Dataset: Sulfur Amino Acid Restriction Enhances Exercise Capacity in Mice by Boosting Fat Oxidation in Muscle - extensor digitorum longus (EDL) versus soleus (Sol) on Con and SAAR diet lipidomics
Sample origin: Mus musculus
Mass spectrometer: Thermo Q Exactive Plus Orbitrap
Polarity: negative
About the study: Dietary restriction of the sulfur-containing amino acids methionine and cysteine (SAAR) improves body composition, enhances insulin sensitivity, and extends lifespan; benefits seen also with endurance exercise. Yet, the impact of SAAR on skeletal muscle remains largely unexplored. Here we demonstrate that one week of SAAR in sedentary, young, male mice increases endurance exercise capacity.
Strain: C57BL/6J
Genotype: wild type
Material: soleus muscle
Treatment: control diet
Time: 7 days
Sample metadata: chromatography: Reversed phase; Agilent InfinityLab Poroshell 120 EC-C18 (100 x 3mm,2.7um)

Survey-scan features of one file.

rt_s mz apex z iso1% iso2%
942 828.656 2.0e5 - - -
942 417.213 2.0e5 - - -
942 217.108 1.9e5 - - -
942 495.442 1.9e5 - - -
942 677.646 1.9e5 - - -
942 551.541 1.9e5 - - -
942 763.271 1.8e5 - - -
942 343.213 1.8e5 - - -
942 301.202 1.8e5 - - -
942 271.192 1.8e5 - - -
942 317.161 1.8e5 - - -
942 327.218 1.8e5 - - -
942 910.651 1.7e5 - - -
942 231.124 1.7e5 - - -
942 431.229 1.7e5 - - -
942 543.442 1.7e5 - - -
942 373.187 1.7e5 - - -
942 503.250 1.7e5 - - -
942 243.088 1.6e5 - - -
942 736.214 1.6e5 - - -
942 241.145 1.6e5 - - -
942 213.077 1.5e5 - - -
942 321.211 1.5e5 - - -
942 998.867 1.5e5 - - -
942 285.171 1.4e5 - - -
942 211.098 1.4e5 - - -
943 831.663 8.2e5 - - -
943 650.573 5.3e5 1 39 -
943 653.549 5.2e5 - - -
943 744.591 4.9e5 - - -
943 784.547 3.4e5 - - -
943 903.633 3.3e5 - - -
943 273.135 3.0e5 - - -
943 789.735 2.9e5 - - -
943 299.187 2.6e5 - - -
943 730.618 2.5e5 - - -
943 731.693 2.4e5 - - -
943 803.750 1.9e5 - - -
943 325.166 1.8e5 - - -
943 731.610 1.8e5 - - -
943 283.119 1.4e5 - - -
943 327.145 1.3e5 - - -
945 473.400 9.5e5 1 37 -
945 629.549 5.7e5 1 41 -
945 614.529 4.8e5 1 46 32
945 641.548 4.8e5 1 44 -
945 790.632 3.9e5 - - -
945 559.437 3.3e5 - - -
945 728.533 2.8e5 1 50 -
945 513.324 2.6e5 - - -
945 259.155 1.7e5 - - -
945 663.969 1.4e5 - - -
946 758.571 5.0e5 - - -
946 602.530 4.6e5 1 42 -
946 728.596 4.3e5 - - -
946 627.575 2.7e5 - - -
946 664.966 2.7e5 - - -
946 844.906 1.6e5 - - -
946 761.939 1.5e5 - - -
946 670.600 1.5e5 - - -
946 815.562 1.5e5 - - -
946 673.577 1.3e5 - - -
948 861.643 1.1e6 - - -
948 797.648 8.2e5 - - -
948 813.598 3.8e5 1 44 -
948 223.028 2.3e5 - - -
948 565.557 1.5e5 - - -
948 808.704 1.5e5 - - -
948 857.594 1.5e5 - - -
949 725.619 7.3e5 - - -
949 749.533 1.7e5 - - -
950 940.670 3.2e5 1 57 -
950 553.447 2.4e5 1 42 -
950 645.620 2.2e5 1 51 -
950 726.563 2.0e5 - - -
950 932.318 1.8e5 - - -
950 971.652 1.4e5 - - -
952 723.537 9.3e5 1 54 -
952 741.321 6.7e5 1 42 -
952 929.648 3.5e5 1 74 -
952 677.547 3.4e5 - - -
952 597.583 3.3e5 1 52 -
952 609.559 3.2e5 - - -
952 702.497 3.0e5 - - -
952 714.303 2.7e5 1 31 52
952 676.589 2.2e5 - - -
952 754.546 2.1e5 - - -
952 831.557 1.5e5 - - -
953 675.477 5.7e5 1 44 33
953 745.708 4.3e5 1 63 -
953 563.552 3.3e5 1 41 -
953 743.529 3.2e5 1 48 -
953 505.499 2.8e5 - - -
953 887.654 1.8e5 - - -
953 685.506 1.6e5 - - -
953 763.716 1.3e5 - - -
955 810.563 1.1e6 1 45 11
955 786.519 1.9e5 1 59 -
955 825.665 1.5e5 - - -
955 637.505 1.4e5 - - -
955 691.697 1.3e5 - - -
956 695.528 1.1e6 1 45 9
956 698.504 7.1e5 - - -
956 825.603 4.8e5 1 53 24
956 694.532 2.8e5 - - -
956 810.614 1.6e5 - - -
956 809.614 1.5e5 - - -
956 535.508 1.4e5 - - -
957 627.477 1.0e6 1 41 32
957 769.622 3.4e5 1 53 -
957 850.609 2.4e5 1 70 56
957 671.484 2.4e5 - - -
957 673.651 1.5e5 - - -
959 956.660 3.1e5 1 68 -
959 538.520 3.0e5 1 38 -
959 719.691 2.1e5 1 50 -
959 797.596 1.9e5 - - -
959 906.661 1.6e5 1 58 -
959 713.620 1.5e5 1 47 -
959 877.627 1.4e5 - - -
960 848.695 9.5e5 1 20 -
960 738.662 3.2e5 - - -
960 824.663 2.8e5 - - -
960 897.707 2.6e5 1 54 -
960 769.545 2.1e5 - - -
960 648.558 1.9e5 - - -
960 836.540 1.6e5 - - -
960 703.496 1.5e5 - - -
962 537.489 6.6e5 1 33 -
962 701.494 3.4e5 - - -
962 924.672 3.3e5 1 53 -
962 647.635 2.6e5 1 45 -
962 782.651 2.5e5 - - -
962 862.595 2.4e5 - - -
962 775.755 2.2e5 - - -
962 761.592 1.7e5 - - -
962 872.544 1.6e5 - - -
963 818.628 1.1e6 1 50 38
963 702.605 5.4e5 1 43 -
963 891.717 4.0e5 1 58 -
963 705.580 1.6e5 - - -
963 513.324 1.3e5 - - -
964 884.579 7.8e5 1 49 -
964 900.670 4.1e5 - - -
964 875.712 3.9e5 - - -
964 800.660 3.2e5 1 55 -
964 663.522 2.8e5 1 46 -
964 808.667 2.7e5 1 67 -
964 639.521 2.3e5 - - -
964 956.712 1.5e5 - - -
964 815.337 1.4e5 - - -
966 724.518 6.3e5 - - -
966 710.643 5.4e5 1 60 13
966 680.512 4.6e5 1 43 -
966 950.692 3.0e5 1 50 -
966 697.503 2.6e5 - - -
966 720.548 2.3e5 - - -
966 984.742 2.2e5 1 88 40
966 917.649 2.2e5 1 63 -
966 723.523 1.6e5 - - -
966 807.632 1.4e5 - - -
966 745.544 1.3e5 - - -
966 776.758 1.3e5 - - -
967 862.665 9.0e5 1 72 -
967 785.645 4.0e5 - - -
967 822.602 2.3e5 - - -
967 683.624 2.2e5 1 55 -
967 854.591 1.9e5 - - -
967 833.760 1.5e5 1 52 -
969 689.682 3.0e5 1 52 -
969 509.457 1.5e5 - - -
970 661.440 1.0e6 1 46 13
970 969.610 9.6e5 1 70 23
970 828.594 9.0e5 1 58 21
970 220.147 4.8e5 - - -
970 997.855 4.5e5 1 57 -
970 915.599 2.7e5 1 66 -
970 477.393 2.0e5 - - -
971 848.640 9.6e5 1 49 38
971 885.708 7.7e5 1 60 -
971 812.662 6.2e5 1 56 17
971 610.579 2.9e5 1 35 -
971 723.578 2.1e5 1 60 -
971 615.443 2.1e5 - - -
971 786.649 2.0e5 - - -
971 977.729 1.3e5 - - -
971 973.810 1.3e5 1 57 -
973 479.484 5.7e5 1 36 -
973 756.590 4.5e5 1 24 -
973 573.488 2.3e5 - - -
973 805.766 2.1e5 1 61 -
973 886.591 1.8e5 - - -
973 690.607 1.6e5 - - -
973 733.708 1.5e5 - - -
974 798.603 4.4e5 1 56 -
974 665.537 3.1e5 1 47 -
974 637.592 2.8e5 - - -
974 742.576 1.8e5 - - -
976 703.592 1.0e6 1 52 35
976 655.564 9.3e5 1 41 13
976 628.546 6.6e5 1 47 42
976 827.598 6.1e5 - - -
976 671.529 5.4e5 1 40 -
976 844.688 3.7e5 - - -
976 501.432 3.6e5 1 35 -
976 674.503 3.4e5 - - -
976 592.568 3.0e5 1 36 -
976 901.673 2.3e5 - - -
976 820.645 1.8e5 1 61 -
976 714.626 1.5e5 - - -
976 421.405 1.4e5 - - -
977 713.622 2.1e5 - - -
977 653.470 2.0e5 - - -
977 701.323 2.0e5 - - -
977 569.437 1.6e5 - - -
977 670.532 1.5e5 - - -
977 702.325 1.5e5 - - -
978 806.604 6.8e5 1 41 -
978 603.477 4.6e5 1 37 39
978 926.686 2.2e5 1 53 -
978 549.525 1.7e5 - - -
978 791.749 1.5e5 1 58 -
980 219.845 1.7e5 - - -
980 591.453 1.7e5 - - -
980 981.769 1.5e5 - - -
980 888.672 1.4e5 - - -
980 221.843 1.4e5 - - -
980 259.816 1.3e5 - - -
981 255.822 3.6e5 - - -
981 257.819 3.4e5 - - -
981 834.656 3.3e5 - - -
981 864.670 2.3e5 1 60 -
981 551.505 1.3e5 - - -
983 832.645 5.8e5 1 59 -
983 846.601 3.1e5 1 51 -
983 313.218 2.5e5 - - -
983 636.594 2.4e5 - - -
983 938.692 1.4e5 1 85 -
984 776.418 1.1e6 1 34 9
984 700.519 9.5e5 1 36 -
984 696.549 3.7e5 - - -
984 673.500 3.5e5 - - -
984 699.520 2.6e5 - - -
984 675.502 1.6e5 - - -
984 521.437 1.5e5 - - -
984 657.515 1.3e5 - - -
985 730.574 6.8e5 1 48 24
985 299.202 3.1e5 - - -
985 822.603 2.8e5 - - -
985 703.697 2.1e5 - - -
985 639.521 1.9e5 - - -
985 773.738 1.7e5 - - -
985 872.618 1.5e5 - - -
987 747.723 7.6e5 1 53 16
987 931.663 4.5e5 1 52 39
987 533.530 4.1e5 1 37 -
987 872.884 2.1e5 - - -
987 618.583 1.9e5 - - -
987 958.679 1.7e5 - - -
987 973.667 1.3e5 - - -
988 799.662 6.4e5 1 54 -
988 848.617 2.3e5 - - -
988 779.600 2.1e5 - - -
988 607.604 1.3e5 - - -
990 683.527 1.0e6 1 41 -
990 654.604 6.4e5 1 41 11
990 787.755 4.3e5 1 53 22
990 845.798 1.5e5 1 60 -
990 850.752 1.2e5 - - -
991 681.580 8.9e5 1 64 23
991 625.438 2.6e5 1 53 -
991 773.589 1.8e5 - - -
991 674.588 1.3e5 - - -
992 644.598 5.9e5 1 51 -
992 899.723 3.3e5 - - -
992 698.632 3.1e5 - - -
992 682.527 2.5e5 - - -
992 687.666 2.3e5 1 68 -
992 690.605 1.4e5 - - -
992 953.733 1.3e5 - - -
994 655.508 1.0e6 1 48 31
994 723.561 7.4e5 1 48 -
994 726.535 4.6e5 - - -
994 501.431 2.5e5 1 36 -
994 557.437 2.3e5 1 47 -
994 944.658 1.7e5 1 67 -
994 722.560 1.4e5 - - -
995 654.580 7.8e5 1 42 14
995 742.333 6.6e5 1 39 33
995 703.509 3.8e5 - - -
995 724.643 3.4e5 - - -
995 789.626 2.6e5 - - -
995 725.648 2.5e5 - - -
995 771.561 2.2e5 - - -
995 761.737 1.8e5 - - -
995 718.315 1.6e5 - - -
995 491.409 1.5e5 - - -
995 641.537 1.4e5 - - -
997 758.607 5.6e5 - - -
997 627.561 4.9e5 1 38 24
997 642.561 2.6e5 1 34 -
997 979.744 2.4e5 1 62 -
997 730.527 1.8e5 - - -
997 591.582 1.6e5 - - -
997 705.508 1.4e5 - - -
998 571.453 7.2e5 1 43 -
998 669.580 3.1e5 1 49 -
998 709.541 2.8e5 1 57 -
998 606.583 1.3e5 - - -
998 637.589 1.3e5 - - -
999 679.511 8.2e5 1 43 34
999 747.560 4.7e5 1 43 -
999 706.527 3.0e5 1 49 -
999 780.709 2.6e5 1 63 -
999 750.534 2.4e5 - - -
999 547.546 1.8e5 - - -
999 689.538 1.7e5 - - -
999 563.540 1.6e5 - - -
999 959.722 1.5e5 - - -
1001 753.566 6.7e5 1 54 -
1001 685.540 2.3e5 1 45 -
1001 808.623 2.1e5 - - -
1001 817.801 1.7e5 1 68 -
1001 221.842 1.4e5 - - -
1002 902.686 1.0e6 1 57 19
1002 952.708 7.8e5 1 59 19
1002 810.681 5.9e5 1 51 18
1002 782.609 2.6e5 1 50 -
1002 219.845 2.1e5 - - -
1002 877.729 1.8e5 - - -
1002 928.664 1.8e5 - - -
1002 259.816 1.6e5 - - -
1002 878.643 1.5e5 - - -
1002 965.705 1.3e5 - - -
1004 873.677 9.2e5 1 58 -
1004 889.720 6.9e5 1 22 -
1004 828.692 2.9e5 1 61 -
1004 970.722 1.8e5 - - -
1004 985.736 1.5e5 1 68 -
1004 836.681 1.4e5 - - -
1005 865.676 4.1e5 1 73 -
1005 257.819 3.9e5 - - -
1005 668.577 3.3e5 - - -
1005 735.697 3.0e5 1 67 -
1005 667.553 2.8e5 - - -
1005 830.608 2.1e5 1 54 -
1005 703.697 1.7e5 1 50 -
1006 695.595 3.8e5 1 38 -
1006 632.599 2.0e5 - - -
1006 720.375 1.8e5 - - -
1008 565.521 6.9e5 1 41 -
1008 935.719 2.9e5 1 61 -
1008 738.663 2.1e5 - - -
1008 863.680 2.1e5 - - -
1008 969.730 1.6e5 - - -
1008 760.282 1.5e5 - - -
1009 800.618 6.1e5 1 52 -
1009 595.579 5.9e5 1 42 -
1009 900.715 5.0e5 1 54 -
1009 712.647 4.4e5 1 36 -
1009 687.191 2.8e5 1 39 -
1009 755.582 1.9e5 - - -
1009 477.267 1.7e5 - - -
1009 731.730 1.7e5 1 64 -
1009 742.663 1.5e5 - - -
1011 840.690 1.5e5 - - -
1012 638.610 5.3e5 - - -
1012 537.489 3.6e5 1 40 -
1012 826.634 3.1e5 1 43 -
1012 915.694 1.4e5 - - -
1013 848.677 3.8e5 - - -
1013 753.579 2.3e5 - - -
1013 693.570 2.0e5 1 54 -
1013 592.568 1.6e5 - - -
1013 847.812 1.6e5 1 53 -
1013 337.311 1.3e5 - - -
1015 666.605 3.5e5 - - -
1015 765.622 3.0e5 1 50 -
1015 741.568 1.4e5 - - -
1015 509.494 1.4e5 - - -
1016 961.736 5.1e5 1 66 -
1016 780.581 5.0e5 1 76 -
1016 928.701 4.9e5 1 56 -
1016 734.593 2.2e5 - - -
1016 876.843 1.7e5 - - -
1016 699.560 1.5e5 - - -
1018 771.479 2.0e5 2 86 -
1018 833.796 1.3e5 1 72 -
1018 505.424 1.3e5 - - -
1019 806.597 9.5e5 1 64 21
1019 707.237 3.6e5 1 48 -
1019 749.588 3.3e5 1 69 -
1019 786.630 3.2e5 - - -
1019 902.856 3.2e5 1 67 -
1019 930.888 2.6e5 1 62 -
1019 631.508 2.3e5 1 38 53
1019 972.806 1.8e5 1 88 -
1019 732.636 1.4e5 - - -
1019 944.772 1.3e5 1 68 -
1019 788.631 1.2e5 - - -
